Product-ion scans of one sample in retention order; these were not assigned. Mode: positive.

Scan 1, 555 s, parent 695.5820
MZ: [253.2595,309.2377,327.2235,327.2476,327.2698,369.3524,579.5138,579.5324,580.5414,580.5846,695.5921]
relInt: [0.03,0.10,0.02,0.09,0.02,0.14,0.02,0.01,0.45,0.01,1.00]

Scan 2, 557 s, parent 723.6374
MZ: [59.0630,189.1821,723.6390]
relInt: [0.11,0.01,1.00]

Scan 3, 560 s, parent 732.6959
MZ: [88.1137,369.3582,459.3432,697.5950]
relInt: [0.49,1.00,0.10,0.36]

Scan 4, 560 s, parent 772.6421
MZ: [161.1360,184.0719,311.2529,499.3737,499.3961,501.3790,549.4864,549.5348,687.5569,687.5831,772.6365]
relInt: [0.11,0.10,0.07,0.36,0.08,0.57,0.96,0.04,0.57,0.43,1.00]

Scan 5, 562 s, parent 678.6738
MZ: [264.2687,264.2778,282.2841,292.3001,369.3502,660.6641,660.6827,678.6806]
relInt: [0.18,0.15,0.06,0.04,0.07,1.00,0.22,0.53]

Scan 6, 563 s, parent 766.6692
MZ: [88.1174,102.1258,766.6703]
relInt: [0.07,0.02,1.00]

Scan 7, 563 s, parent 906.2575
MZ: [207.0315,221.0837,266.9990,281.0505,295.1033,299.0628,341.0178,355.0696,359.0273,400.9863,415.0365,429.0885,489.0544,503.1085,577.1234,651.1428,889.2387,906.2582]
relInt: [0.01,0.05,0.01,0.05,0.02,0.01,0.07,0.19,0.01,0.01,0.02,0.27,0.01,0.02,0.01,0.01,0.02,1.00]

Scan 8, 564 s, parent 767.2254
MZ: [223.0653,281.0514,297.0835,299.0644,341.0168,355.0617,355.0915,359.0337,371.1006,429.0843,445.1099,445.1531,767.2301]
relInt: [0.16,0.22,0.38,0.18,0.24,0.35,0.15,0.20,0.76,0.18,0.28,0.06,1.00]

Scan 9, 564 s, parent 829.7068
MZ: [59.0623,415.3590,623.4946,812.6570,829.6974]
relInt: [0.03,0.07,0.05,0.06,1.00]

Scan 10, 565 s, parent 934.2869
MZ: [916.6844,934.2809]
relInt: [0.01,1.00]

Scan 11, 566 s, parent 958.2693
MZ: [59.0650,69.0471,357.0602,447.1235,656.5000,958.2664]
relInt: [0.01,0.05,0.01,0.02,0.04,1.00]

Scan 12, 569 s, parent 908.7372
MZ: [281.0524,341.0128,342.0191,355.0666,357.0679,415.0306,429.0902,430.0880,431.0854,587.4586,597.4887,599.5040,601.5283,625.5250,813.3542,891.6974,905.8769,908.7433]
relInt: [0.04,0.06,0.04,0.08,0.08,0.03,0.13,0.09,0.10,0.03,0.25,0.14,0.06,0.03,0.04,0.14,0.03,1.00]

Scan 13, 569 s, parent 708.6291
MZ: [107.0829,295.2233,305.2530,367.3297,367.3430,369.3490,673.5891,708.6228]
relInt: [0.04,0.16,0.05,0.11,0.20,1.00,0.29,0.59]

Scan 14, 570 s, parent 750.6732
MZ: [88.1123,451.3772,453.3945,465.4124,477.3909,477.4123,479.4118,491.3977,491.4196,493.4159,493.4323,505.4299,507.4424,521.4523,549.4822,561.4746,575.4989,750.6716]
relInt: [0.14,0.02,0.06,0.01,0.02,0.01,0.02,0.01,0.01,0.01,0.01,0.01,0.01,0.01,0.04,0.02,0.03,1.00]

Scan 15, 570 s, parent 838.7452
MZ: [147.1254,184.0701,493.4286,517.4219,519.4233,519.4416,523.4717,541.4346,551.4979,565.4682,565.4941,593.5187,597.4880,599.4976,761.5018,773.5526,821.6707,835.9563]
relInt: [0.10,0.11,0.80,0.09,0.14,0.14,0.28,0.10,0.85,0.44,0.62,0.20,0.15,0.44,1.00,0.34,0.41,0.12]

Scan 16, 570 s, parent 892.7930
MZ: [339.2858,573.5037,575.4835,575.4959,575.5110,577.5135,591.5296,592.4948,593.5001,594.4973,601.5124,603.5340,619.5125,845.6839,857.7327,857.7603,875.7681,892.7847]
relInt: [0.15,0.16,0.14,0.16,0.30,0.55,0.18,0.30,0.15,0.15,0.54,0.48,0.44,0.12,0.33,1.00,0.12,0.75]

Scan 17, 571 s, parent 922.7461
MZ: [445.3724,460.3921,477.1441,621.4846,778.6071,862.5732,862.6218,887.6928,887.7223,890.7603,905.7280,922.7574]
relInt: [0.04,0.08,0.03,0.02,0.02,0.04,0.04,0.01,0.04,0.11,0.05,1.00]

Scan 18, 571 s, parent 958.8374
MZ: [88.1124,88.1223,373.0895,605.5412,605.5575,633.5987,647.4828,649.5203,851.5075,851.5631,881.5622,905.7632,941.7633,955.7161,958.8245]
relInt: [0.06,0.06,0.04,0.21,0.08,0.02,0.18,0.02,0.06,0.07,0.08,0.17,0.08,0.08,1.00]

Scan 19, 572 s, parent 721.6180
MZ: [59.0586,580.5236,580.5600,721.6079,721.6262]
relInt: [0.02,0.19,0.16,0.43,1.00]

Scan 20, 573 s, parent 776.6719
MZ: [355.0759,429.0750,481.4225,533.4538,547.4700,743.5977,776.6636]
relInt: [0.14,0.23,0.14,0.03,0.03,0.20,1.00]

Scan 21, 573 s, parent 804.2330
MZ: [221.0794,223.0600,225.0495,267.0036,281.0476,285.0076,297.0841,341.0077,355.0731,371.0954,429.0737,429.0909,445.1130,577.1254,804.2422]
relInt: [0.08,0.19,0.06,0.14,0.58,0.13,0.16,0.23,0.67,0.43,0.12,0.25,0.18,0.13,1.00]

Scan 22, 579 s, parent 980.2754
MZ: [147.0650,207.0318,221.0839,225.0426,266.9987,281.0510,295.1025,299.0613,341.0176,355.0700,359.0286,369.1204,415.0361,429.0879,503.1066,963.2489,977.1233,980.2745]
relInt: [0.01,0.01,0.06,0.01,0.01,0.11,0.03,0.03,0.06,0.15,0.01,0.02,0.04,0.22,0.19,0.04,0.01,1.00]

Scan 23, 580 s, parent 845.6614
MZ: [283.0559,343.0168,357.0742,359.0759,372.1020,373.0980,432.0905,447.1158,549.4050,827.6945,845.6677]
relInt: [0.05,0.04,0.07,0.03,0.06,0.03,0.04,0.07,0.02,0.07,1.00]

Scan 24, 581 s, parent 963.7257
MZ: [88.1117,291.2264,291.2437,347.2565,655.4605,655.4926,655.5138,963.7281]
relInt: [0.02,0.12,0.03,0.08,0.03,0.14,0.04,1.00]

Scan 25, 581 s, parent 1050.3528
MZ: [88.1126,184.0736,1050.3586]
relInt: [0.32,0.03,1.00]

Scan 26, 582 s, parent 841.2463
MZ: [223.0625,281.0486,285.0135,297.0815,299.0576,341.0135,355.0694,359.0270,371.1007,429.0865,445.1225,503.1095,519.4476,521.4533,575.5153,597.5021,823.6761,841.2440]
relInt: [0.18,0.42,0.11,0.25,0.09,0.30,0.81,0.21,0.72,0.38,0.38,0.23,0.23,0.25,0.20,0.12,0.24,1.00]

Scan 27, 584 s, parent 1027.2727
MZ: [59.0640,147.0726,184.0722,223.0616,266.9912,281.0536,297.0791,299.0552,341.0083,341.0235,355.0718,355.0970,359.0316,371.1000,429.0821,445.1194]
relInt: [0.04,0.03,0.07,0.14,0.08,0.19,0.15,0.04,0.07,0.09,0.69,0.05,0.05,1.00,0.31,0.48]

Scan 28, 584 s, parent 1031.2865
MZ: [69.0447,267.9980,355.0608,355.0781,356.0739,357.0779,359.0637,371.0988,372.0922,373.0945,373.1057,374.0950,429.0820,429.0995,433.0818,447.1138,449.1289,1031.2875]
relInt: [0.07,0.06,0.09,0.09,0.03,0.15,0.09,0.08,0.07,0.11,0.04,0.04,0.03,0.06,0.06,0.04,0.06,1.00]

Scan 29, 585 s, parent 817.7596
MZ: [517.4251,518.4266,519.4399,520.4427,521.4548,522.4588,544.4430,545.4575,546.4597,548.4708,572.4736,573.4903,574.4905,599.4993,600.5062,602.5213,782.6659,800.6812]
relInt: [0.18,0.26,0.61,1.00,0.31,0.56,0.14,0.13,0.20,0.08,0.19,0.07,0.16,0.34,0.91,0.12,0.09,0.65]

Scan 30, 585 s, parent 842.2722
MZ: [281.0521,341.0185,355.0716,371.1013,495.4359,496.4407,543.4446,545.4568,547.4720,568.4303,571.4688,574.4960,576.4985,597.4868,599.4922,602.5134,824.6785,825.7026]
relInt: [0.37,0.35,1.00,0.75,0.65,0.89,0.30,0.90,0.57,0.40,0.36,0.29,0.30,0.45,0.61,0.41,0.37,0.49]

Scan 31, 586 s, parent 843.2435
MZ: [261.2208,543.4410,545.4547,547.4718,571.4706,573.4869,597.4863,599.5016,601.5173,807.6879,825.6934]
relInt: [0.06,0.11,1.00,0.68,0.26,0.10,0.51,0.32,0.03,0.06,0.43]

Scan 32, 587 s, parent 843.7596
MZ: [261.2211,543.4365,544.4406,545.4551,546.4586,547.4702,548.4714,571.4694,572.4747,573.4876,574.4919,597.4853,598.4900,599.5016,600.5038,808.6887,825.6926,826.6990]
relInt: [0.07,0.06,0.10,0.61,1.00,0.48,0.94,0.15,0.29,0.06,0.11,0.33,0.69,0.17,0.36,0.12,0.04,0.84]

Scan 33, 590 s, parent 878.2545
MZ: [207.0350,223.0642,266.9973,281.0528,285.0143,295.1072,297.0825,299.0604,341.0182,355.0692,359.0348,371.1019,429.0887,445.1177,455.0240,503.1049,503.1266,878.2524]
relInt: [0.06,0.06,0.06,0.19,0.02,0.02,0.08,0.06,0.25,0.71,0.03,0.55,0.30,0.25,0.02,0.05,0.03,1.00]

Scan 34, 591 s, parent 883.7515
MZ: [59.0673,268.9874,299.0613,299.1016,355.0728,356.0601,356.0854,357.0675,358.0749,359.0677,371.1005,372.1023,373.1103,402.9844,721.4789,782.5328,847.6441,883.7627]
relInt: [0.05,0.07,0.18,0.15,0.24,0.04,0.08,0.12,0.08,0.27,0.12,0.21,0.37,0.04,0.23,0.06,0.19,1.00]

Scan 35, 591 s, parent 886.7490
MZ: [88.1158,551.4841,573.4974,573.6498,575.5041,577.5162,589.4806,595.4461,599.4976,601.5173,613.4837,613.5099,850.6166,851.6974,851.7333,869.7252,869.7681,886.7412]
relInt: [0.02,0.02,0.02,0.02,0.40,0.43,0.02,0.02,0.02,0.02,0.04,0.02,0.02,0.02,0.03,0.18,0.03,1.00]

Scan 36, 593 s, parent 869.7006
MZ: [311.2554,548.4758,570.4592,571.4700,572.4766,573.4918,574.4896,575.4968,576.5073,595.4717,596.4765,597.4848,598.4910,599.5011,600.5093,602.5305,834.7050,852.7140]
relInt: [0.07,0.18,0.08,0.35,0.71,0.75,1.00,0.21,0.40,0.24,0.46,0.32,0.59,0.15,0.26,0.08,0.07,0.91]

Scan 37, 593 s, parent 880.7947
MZ: [223.0580,281.0544,326.9588,341.0224,355.0692,356.0671,357.0735,358.0669,371.0990,372.1011,445.1172,446.1415,447.1198,503.1178,559.4655,561.4835,621.4841,798.6578]
relInt: [0.38,0.60,0.33,0.47,0.90,0.51,0.40,0.31,0.79,0.68,0.80,0.32,0.34,0.34,0.93,1.00,0.43,0.72]

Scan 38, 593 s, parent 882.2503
MZ: [357.0656,358.0649,359.0704,371.0916,371.1084,372.1091,373.0939,430.0906,431.0891,433.0701,882.2542]
relInt: [0.76,0.76,0.13,0.13,0.19,0.13,0.26,0.21,0.42,0.14,1.00]

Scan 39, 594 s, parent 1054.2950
MZ: [207.0321,221.0845,239.0949,281.0518,295.1034,299.0617,341.0185,355.0707,359.0278,369.1226,415.0369,429.0894,489.0556,503.1077,577.1255,1037.2693,1050.8981,1054.2928]
relInt: [0.01,0.07,0.01,0.11,0.04,0.03,0.05,0.27,0.01,0.03,0.04,0.18,0.01,0.16,0.05,0.07,0.02,1.00]

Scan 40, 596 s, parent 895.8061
MZ: [261.2201,263.2356,574.4881,595.4697,596.4734,597.4820,598.4910,599.4999,600.5056,601.5172,602.5231,860.7120,878.7306]
relInt: [0.05,0.03,0.04,0.05,0.14,0.53,1.00,0.47,0.81,0.05,0.06,0.08,0.75]

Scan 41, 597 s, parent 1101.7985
MZ: [281.0435,281.0552,297.0812,341.0189,355.0684,356.0794,371.1014,372.1038,429.0884,430.0876,445.1252,446.1317,504.1050,519.1274,823.6854,823.7077,1101.7838,1101.8062]
relInt: [0.13,0.12,0.19,0.08,0.38,0.21,0.78,0.10,0.33,0.27,0.06,0.18,0.06,0.14,0.21,0.11,1.00,0.12]

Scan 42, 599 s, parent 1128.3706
MZ: [88.1112,89.1186,415.0305,1128.3718]
relInt: [0.25,0.05,0.04,1.00]

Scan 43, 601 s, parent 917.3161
MZ: [223.0627,266.9987,281.0511,341.0172,342.0174,355.0692,356.0710,357.0684,371.1005,372.1010,373.0983,429.0876,430.0883,431.0885,445.1176,446.1179,447.1184,605.5341]
relInt: [0.13,0.15,0.34,0.28,0.14,1.00,0.45,0.35,0.78,0.41,0.26,0.38,0.23,0.14,0.32,0.24,0.16,0.16]

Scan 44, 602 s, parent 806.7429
MZ: [263.2325,493.4187,507.4424,509.4572,519.4446,521.4537,523.4756,533.4542,535.4748,547.4711,549.4851,561.4863,563.5032,575.5002,589.5215,603.5374,789.6973]
relInt: [0.05,0.04,0.54,1.00,0.15,0.21,0.05,0.46,0.41,0.88,0.12,0.62,0.20,0.25,0.28,0.10,0.04]

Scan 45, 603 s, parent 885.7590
MZ: [59.0628,571.4616,573.4921,575.5099,584.4857,587.5042,597.4614,597.4862,599.4973,599.5286,601.5046,852.7135,853.7247,867.8265,868.7352,885.7557]
relInt: [0.03,0.07,0.18,0.10,0.01,0.01,0.01,0.10,0.10,0.03,0.03,0.02,0.01,0.02,0.01,1.00]

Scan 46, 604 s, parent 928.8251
MZ: [88.1141,102.1289,561.4924,571.4924,575.5016,599.4984,601.5215,611.3101,831.5152,835.4957,863.5829,893.6474,910.8566,911.7188,911.7553,911.7853,928.8251]
relInt: [0.02,0.18,0.01,0.02,0.01,0.02,0.02,0.02,0.03,0.03,0.03,0.02,0.05,0.09,0.02,0.02,1.00]

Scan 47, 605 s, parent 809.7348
MZ: [59.0634,184.0745,508.4411,549.4797]
relInt: [1.00,0.49,0.40,0.21]

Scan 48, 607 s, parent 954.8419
MZ: [223.0630,267.0001,281.0499,282.0506,297.0831,341.0200,355.0695,356.0711,357.0686,371.1016,372.1029,373.0986,429.0873,430.0873,431.0863,445.1185,446.1204,447.1160]
relInt: [0.16,0.15,0.35,0.15,0.16,0.31,1.00,0.55,0.48,0.86,0.43,0.41,0.39,0.28,0.23,0.38,0.26,0.23]

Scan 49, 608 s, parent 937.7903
MZ: [59.0636,877.6555,877.7191,901.7350,920.7764,937.7910]
relInt: [0.05,0.03,0.10,0.31,0.04,1.00]

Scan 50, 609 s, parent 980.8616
MZ: [102.1290,281.0612,291.2358,503.0952,655.4959,963.7291,980.8527]
relInt: [0.25,0.04,0.14,0.06,0.12,0.83,1.00]

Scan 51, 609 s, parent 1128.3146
MZ: [207.0308,221.0836,239.0925,281.0503,295.1026,299.0612,341.0171,355.0697,359.0280,369.1222,415.0354,429.0875,489.0529,503.1046,577.1232,651.1428,1111.2823,1128.3109]
relInt: [0.01,0.04,0.01,0.05,0.02,0.01,0.03,0.15,0.01,0.02,0.02,0.18,0.01,0.06,0.02,0.01,0.05,1.00]

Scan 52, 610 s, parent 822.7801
MZ: [521.4567,522.4598,523.4642,524.4742,525.4774,547.4713,548.4755,549.4794,550.4891,551.4969,575.5024,576.5036,577.5109,578.5240,579.5240,604.5364,605.5411,805.7147]
relInt: [0.23,0.48,0.81,0.72,0.72,0.35,0.95,1.00,0.29,0.30,0.21,0.64,0.85,0.14,0.13,0.14,0.21,0.07]

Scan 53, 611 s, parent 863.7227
MZ: [59.0631,559.4909,601.5266,846.6987,846.7407]
relInt: [0.17,0.23,0.12,0.49,1.00]

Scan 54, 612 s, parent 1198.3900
MZ: [88.1136,1198.3820]
relInt: [0.25,1.00]

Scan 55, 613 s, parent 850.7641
MZ: [547.4771,548.4797,549.4814,550.4845,551.4891,552.4922,573.4887,575.5023,576.5019,577.5076,578.5062,601.5182,603.5168,604.5289,605.5292,833.7383,846.7907,850.7643]
relInt: [0.23,0.07,0.39,0.16,0.13,0.19,0.26,0.36,0.13,0.26,0.06,0.21,0.06,0.08,0.06,0.12,0.06,1.00]

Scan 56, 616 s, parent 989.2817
MZ: [102.1266,207.0342,223.0642,266.9981,281.0489,297.0780,299.0602,341.0127,355.0688,359.0225,371.0977,429.0855,445.1187,503.1169,519.1381,903.7259,928.6658,989.2824]
relInt: [0.02,0.04,0.11,0.15,0.29,0.09,0.03,0.13,0.64,0.07,0.57,0.23,0.26,0.07,0.04,0.04,0.04,1.00]

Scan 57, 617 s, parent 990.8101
MZ: [281.0487,283.0472,285.0088,297.0827,341.0158,355.0695,356.0708,357.0645,359.0231,371.0982,372.0986,373.0925,429.0876,430.0896,445.1155,446.1234,447.1193,905.7371]
relInt: [0.28,0.07,0.08,0.09,0.21,1.00,0.36,0.15,0.07,0.63,0.25,0.17,0.47,0.17,0.35,0.14,0.07,0.09]

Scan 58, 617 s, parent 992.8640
MZ: [88.1129,281.0520,355.0692,356.0641,357.0745,358.0667,371.1018,372.0993,373.0996,374.0903,429.0927,430.0862,431.0988,445.1176,447.1453,603.5322,975.7864,992.8602]
relInt: [0.16,0.02,0.10,0.04,0.04,0.03,0.07,0.05,0.04,0.04,0.03,0.03,0.02,0.03,0.02,0.03,0.02,1.00]

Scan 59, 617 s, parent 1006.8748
MZ: [60.0853,102.1287,430.3826,599.4962,602.5202,872.7694,971.8975,1006.8711]
relInt: [0.03,0.46,0.04,0.02,0.05,0.10,0.03,1.00]

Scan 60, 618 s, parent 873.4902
MZ: [261.2209,263.2363,313.2731,339.2896,573.4854,574.4913,575.5020,576.5046,577.5167,578.5211,599.5023,600.5052,601.5163,602.5228,838.7357,855.7358,856.7454]
relInt: [0.05,0.04,0.04,0.03,0.39,0.27,1.00,0.74,0.43,0.31,0.82,0.63,0.12,0.11,0.05,0.26,0.35]

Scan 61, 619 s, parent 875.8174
MZ: [263.2315,573.4819,574.4891,575.4967,576.5004,577.5104,578.5131,579.5239,580.5272,599.4991,600.5047,601.5059,602.5142,603.5205,604.5291,840.7431,857.7409,858.7534]
relInt: [0.05,0.07,0.21,0.62,0.90,1.00,0.96,0.44,0.37,0.11,0.46,0.94,0.82,0.11,0.11,0.10,0.07,0.80]

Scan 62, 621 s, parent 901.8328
MZ: [263.2282,340.2904,577.5129,578.5137,579.5234,599.5041,600.5050,601.5092,602.5192,603.5256,604.5322,605.5419,606.5417,626.5236,627.5212,628.5286,883.7866,884.7676]
relInt: [0.05,0.05,0.15,0.11,0.09,0.17,0.41,0.83,1.00,0.87,0.80,0.37,0.29,0.06,0.17,0.13,0.08,0.83]

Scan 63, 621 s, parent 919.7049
MZ: [88.1139,89.1171,549.4700,549.4904,550.4736,575.5115,576.5018,578.5354,603.5328,604.5007,604.5433,631.5607,903.7133,903.7728]
relInt: [1.00,0.13,0.07,0.11,0.04,0.09,0.12,0.09,0.11,0.04,0.19,0.04,0.11,0.16]

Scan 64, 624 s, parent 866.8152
MZ: [88.1137,866.8161]
relInt: [0.26,1.00]

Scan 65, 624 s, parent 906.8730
MZ: [60.0812,88.1181,102.1292,577.5470,591.5471,601.5452,624.5178]
relInt: [0.04,0.09,1.00,0.04,0.09,0.07,0.05]

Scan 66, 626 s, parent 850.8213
MZ: [549.4841,550.4882,551.4935,552.5031,553.5089,575.5000,576.5046,577.5085,578.5186,579.5230,603.5356,604.5328,605.5397,833.7495]
relInt: [0.13,0.36,0.46,0.41,0.40,0.26,0.87,1.00,0.20,0.20,0.03,0.08,0.13,0.06]

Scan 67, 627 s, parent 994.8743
MZ: [88.1122,994.8747]
relInt: [0.20,1.00]

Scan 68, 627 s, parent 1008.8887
MZ: [102.1285,601.5178,605.5369,874.7733,874.8254,1008.8995]
relInt: [0.42,0.03,0.02,0.09,0.04,1.00]

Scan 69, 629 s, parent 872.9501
MZ: [135.1189,239.2409,313.2810,551.4962,573.4781,573.5104,575.4993,577.5125,577.5319,599.5007,601.5176,603.5595,605.5468,855.7189,855.7472,855.7857]
relInt: [0.05,0.04,0.19,0.61,0.22,0.09,0.70,0.23,0.21,1.00,0.33,0.15,0.03,0.05,0.38,0.08]

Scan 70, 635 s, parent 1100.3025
MZ: [221.0833,266.9969,281.0481,297.0710,299.0629,341.0202,355.0692,359.0133,371.1011,429.0861,445.0984,445.1215,445.1463,503.1105,519.1367,1100.3136]
relInt: [0.02,0.04,0.08,0.02,0.03,0.07,0.33,0.02,0.42,0.18,0.03,0.19,0.04,0.06,0.03,1.00]

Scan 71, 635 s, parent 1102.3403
MZ: [267.0000,281.0529,297.0826,341.0199,355.0690,356.0712,357.0688,359.0288,371.0998,372.1021,373.1000,429.0885,430.0895,431.0888,445.1187,446.1227,447.1165,503.0993]
relInt: [0.17,0.36,0.15,0.23,1.00,0.47,0.42,0.12,0.88,0.56,0.26,0.64,0.31,0.28,0.56,0.32,0.31,0.12]

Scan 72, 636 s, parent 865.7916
MZ: [549.4797,551.4985,566.5133,575.6793,577.5195,579.5211,580.6780,580.9297,583.5383,603.5402,605.5598,609.5428,865.7902]
relInt: [0.13,0.82,0.09,0.07,1.00,0.04,0.04,0.04,0.12,0.06,0.03,0.03,0.92]

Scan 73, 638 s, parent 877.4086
MZ: [575.5024,577.5168,578.5214,579.5314,603.5331,604.5386]
relInt: [0.08,1.00,0.09,0.07,0.69,0.05]

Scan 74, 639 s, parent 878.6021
MZ: [576.5038,577.5164,578.5211,579.5253,580.5342,581.5382,603.5325,604.5364,605.5406,861.7785]
relInt: [0.07,0.44,1.00,0.76,0.06,0.05,0.22,0.62,0.51,0.04]

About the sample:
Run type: pooled QC
Title: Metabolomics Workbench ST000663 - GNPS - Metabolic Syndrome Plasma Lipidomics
